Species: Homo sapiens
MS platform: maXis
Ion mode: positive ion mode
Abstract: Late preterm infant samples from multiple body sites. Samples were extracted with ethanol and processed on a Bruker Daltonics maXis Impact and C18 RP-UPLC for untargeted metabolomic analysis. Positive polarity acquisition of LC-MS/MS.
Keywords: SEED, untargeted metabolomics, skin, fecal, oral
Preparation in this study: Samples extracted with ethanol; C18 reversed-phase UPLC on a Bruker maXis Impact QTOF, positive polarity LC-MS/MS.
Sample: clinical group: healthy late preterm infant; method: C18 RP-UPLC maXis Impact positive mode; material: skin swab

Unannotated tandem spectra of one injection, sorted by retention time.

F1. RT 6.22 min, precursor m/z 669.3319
337.1050 999, 373.2266 334, 338.1077 179, 391.2369 127, 669.3342 87, 355.2164 78, 233.0784 55, 353.0923 53, 374.2263 45, 371.2079 39, 339.1109 30

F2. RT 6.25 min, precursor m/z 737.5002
737.5022 999, 734.3110 84, 735.4395 23, 735.3236 22, 674.2998 20, 337.0997 16

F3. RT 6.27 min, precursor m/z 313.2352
149.0596 999, 105.0341 338, 313.2347 110, 150.0617 59, 293.2101 37

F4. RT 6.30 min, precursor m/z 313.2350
149.0598 999, 105.0340 329, 313.2356 151, 150.0632 67

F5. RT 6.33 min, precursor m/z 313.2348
149.0596 999, 105.0342 272, 313.2355 153, 150.0641 62

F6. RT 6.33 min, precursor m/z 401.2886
401.2875 999, 345.1412 63, 149.0601 34, 215.0219 26, 197.0143 23, 399.3116 19, 105.0341 17, 271.0713 17, 285.0593 14, 289.0834 13

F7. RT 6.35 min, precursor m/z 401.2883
401.2872 999, 345.1472 39, 149.0584 30, 156.0844 24, 197.0124 22, 271.0674 21, 399.3088 19, 399.1868 18, 215.0224 17, 155.0747 16, 105.0364 15, 150.0651 10, 123.0783 9, 346.1504 9, 267.0519 8, 121.1036 8, 389.0918 8

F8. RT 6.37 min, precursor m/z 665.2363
351.1209 999, 337.1053 715, 352.1241 224, 338.1078 141, 663.4307 69, 353.1272 31

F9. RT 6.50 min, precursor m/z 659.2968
347.1602 999, 337.1040 799, 345.1789 719, 346.1838 152, 291.0987 127, 338.1085 125, 348.1623 88, 619.2251 70, 149.0598 46, 235.0340 38, 657.3900 31

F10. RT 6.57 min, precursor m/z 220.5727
105.0339 999, 215.0219 964, 197.0126 686, 150.9835 401, 179.0021 387, 160.9921 320, 95.0502 218, 168.9936 152, 77.0402 90, 198.0175 80, 209.0251 78, 216.0253 76, 106.0361 73, 219.0168 60, 147.9838 50, 148.9836 48

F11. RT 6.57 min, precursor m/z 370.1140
105.0343 999, 163.0750 437, 253.0127 165, 106.0373 115, 209.0258 106, 150.9868 95, 212.9854 52, 262.9987 51, 235.0064 46, 255.0129 38, 228.9993 36, 357.0419 35, 164.0779 32

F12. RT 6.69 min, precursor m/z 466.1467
295.0732 999, 105.0339 578, 311.0436 338, 181.0372 278, 149.0589 260, 163.0273 208, 215.0222 190, 285.0640 187, 163.0747 120, 267.0541 114, 197.0099 109, 427.1092 92, 296.0743 91, 145.0166 90, 179.0037 77, 293.0334 74, 399.1110 52, 243.0604 50, 267.0213 49, 234.0536 44, 362.1265 44, 160.9882 43, 363.0741 43, 95.0496 39, 249.0439 36, 337.0546 35, 106.0387 34
